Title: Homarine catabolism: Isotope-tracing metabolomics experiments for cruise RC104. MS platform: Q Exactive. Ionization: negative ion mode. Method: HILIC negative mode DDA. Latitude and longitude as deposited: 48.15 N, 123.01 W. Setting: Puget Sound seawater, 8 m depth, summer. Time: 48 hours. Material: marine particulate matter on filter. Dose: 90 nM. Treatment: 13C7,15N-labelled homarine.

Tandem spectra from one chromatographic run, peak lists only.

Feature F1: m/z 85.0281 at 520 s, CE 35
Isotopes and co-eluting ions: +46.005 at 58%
strong (>30%): 85.028
medium (5-30%): 64.973 68.955

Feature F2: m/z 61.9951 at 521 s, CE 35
strong (>30%): 61.987 61.995
weak (<5%): 60.992

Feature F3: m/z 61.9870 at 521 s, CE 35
strong (>30%): 61.987 61.995
weak (<5%): 60.992

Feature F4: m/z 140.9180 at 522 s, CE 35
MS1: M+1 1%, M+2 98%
strong (>30%): 74.992 78.918 104.081 120.080
medium (5-30%): 110.038

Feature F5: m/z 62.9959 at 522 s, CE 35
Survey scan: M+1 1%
strong (>30%): 62.996
weak (<5%): 60.992

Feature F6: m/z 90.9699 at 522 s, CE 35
strong (>30%): 90.970
medium (5-30%): 50.002 74.989
weak (<5%): 59.013 59.966 64.018 64.027 65.013 75.961

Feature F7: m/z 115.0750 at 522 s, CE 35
strong (>30%): 115.075
medium (5-30%): 59.013 71.013 71.049 73.039 74.993 79.085 79.100

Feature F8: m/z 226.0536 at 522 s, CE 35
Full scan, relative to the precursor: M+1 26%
strong (>30%): 57.033 141.000 156.012 226.054
medium (5-30%): 78.917 80.916 92.049
weak (<5%): 124.990

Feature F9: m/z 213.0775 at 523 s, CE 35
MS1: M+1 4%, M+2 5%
strong (>30%): 213.078
medium (5-30%): 63.961 64.969 147.100 149.115
weak (<5%): 65.968 92.049 93.053 136.043 137.046 141.000 142.004 146.097 148.112 156.011 157.015

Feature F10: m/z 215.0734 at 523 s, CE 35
strong (>30%): 215.073
medium (5-30%): 65.957 66.965 147.100 149.115
weak (<5%): 66.973 78.918 92.049 93.053 138.038 139.042 142.996 143.999 144.008 158.007 159.010 185.056

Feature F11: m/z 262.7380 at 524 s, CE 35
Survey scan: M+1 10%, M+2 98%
strong (>30%): 78.918 262.738
medium (5-30%): 80.916

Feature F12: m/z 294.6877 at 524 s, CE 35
strong (>30%): 78.918 294.689
medium (5-30%): 80.916

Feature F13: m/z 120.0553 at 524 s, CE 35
strong (>30%): 80.916 120.055
weak (<5%): 51.256 57.318 59.870 60.744 62.659 63.435 74.205 100.740 102.302

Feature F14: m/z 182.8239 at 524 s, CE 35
strong (>30%): 78.918 80.916 182.824

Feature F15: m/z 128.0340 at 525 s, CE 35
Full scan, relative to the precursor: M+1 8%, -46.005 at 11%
strong (>30%): 128.034
weak (<5%): 50.452 50.666 55.113 66.524 72.409 81.134 82.029 83.351 87.254 103.736

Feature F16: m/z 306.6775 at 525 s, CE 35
strong (>30%): 78.918 80.916 306.678
medium (5-30%): 202.820

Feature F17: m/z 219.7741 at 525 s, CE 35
strong (>30%): 78.918 80.915
medium (5-30%): 60.088 67.098 110.025 160.833 169.071 190.009

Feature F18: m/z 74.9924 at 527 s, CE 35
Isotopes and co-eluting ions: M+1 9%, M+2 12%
strong (>30%): 74.993
weak (<5%): 59.966

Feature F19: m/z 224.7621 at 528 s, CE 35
strong (>30%): 224.762
medium (5-30%): 80.916
weak (<5%): 78.918 184.822

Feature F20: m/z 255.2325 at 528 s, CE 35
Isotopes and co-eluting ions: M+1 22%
strong (>30%): 255.233
medium (5-30%): 80.916
weak (<5%): 78.918 152.995

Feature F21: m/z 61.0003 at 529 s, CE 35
strong (>30%): 60.992

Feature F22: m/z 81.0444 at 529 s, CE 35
strong (>30%): 80.916

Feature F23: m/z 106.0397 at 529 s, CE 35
strong (>30%): 106.040
medium (5-30%): 59.995 64.018 65.013
weak (<5%): 80.103 83.909

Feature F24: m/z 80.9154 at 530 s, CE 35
strong (>30%): 80.915

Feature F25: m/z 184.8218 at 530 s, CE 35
strong (>30%): 80.916 184.822

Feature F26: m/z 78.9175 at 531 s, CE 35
strong (>30%): 78.918

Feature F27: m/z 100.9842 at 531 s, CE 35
strong (>30%): 56.995 60.992
medium (5-30%): 58.029 62.025 74.993

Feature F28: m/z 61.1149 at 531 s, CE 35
strong (>30%): 60.992

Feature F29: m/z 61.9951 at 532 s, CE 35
strong (>30%): 61.987 61.995

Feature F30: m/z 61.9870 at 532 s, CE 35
strong (>30%): 61.987 61.995
weak (<5%): 60.992

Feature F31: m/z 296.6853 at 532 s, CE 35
strong (>30%): 80.916 296.687
medium (5-30%): 78.918

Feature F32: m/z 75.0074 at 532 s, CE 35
strong (>30%): 59.966

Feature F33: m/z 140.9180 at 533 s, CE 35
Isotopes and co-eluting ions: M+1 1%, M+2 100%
strong (>30%): 74.993 78.918
medium (5-30%): 58.904 64.087 126.091

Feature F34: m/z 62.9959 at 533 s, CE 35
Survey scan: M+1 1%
strong (>30%): 62.996

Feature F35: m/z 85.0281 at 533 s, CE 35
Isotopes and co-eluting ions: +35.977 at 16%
strong (>30%): 85.028
medium (5-30%): 68.955

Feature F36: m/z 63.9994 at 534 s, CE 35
strong (>30%): 63.999
weak (<5%): 52.893 56.920

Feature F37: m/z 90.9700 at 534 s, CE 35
strong (>30%): 90.970
medium (5-30%): 50.002 74.989
weak (<5%): 59.013 59.966 63.895 64.018 75.961 82.878 82.965 86.963

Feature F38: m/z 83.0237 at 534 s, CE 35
strong (>30%): 83.024
medium (5-30%): 66.958
weak (<5%): 64.033

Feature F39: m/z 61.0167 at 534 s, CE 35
strong (>30%): 60.992

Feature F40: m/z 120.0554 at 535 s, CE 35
strong (>30%): 80.916 120.055
medium (5-30%): 61.987 63.018 65.997 69.927 69.953 79.907 92.979
weak (<5%): 63.061 73.068 74.904
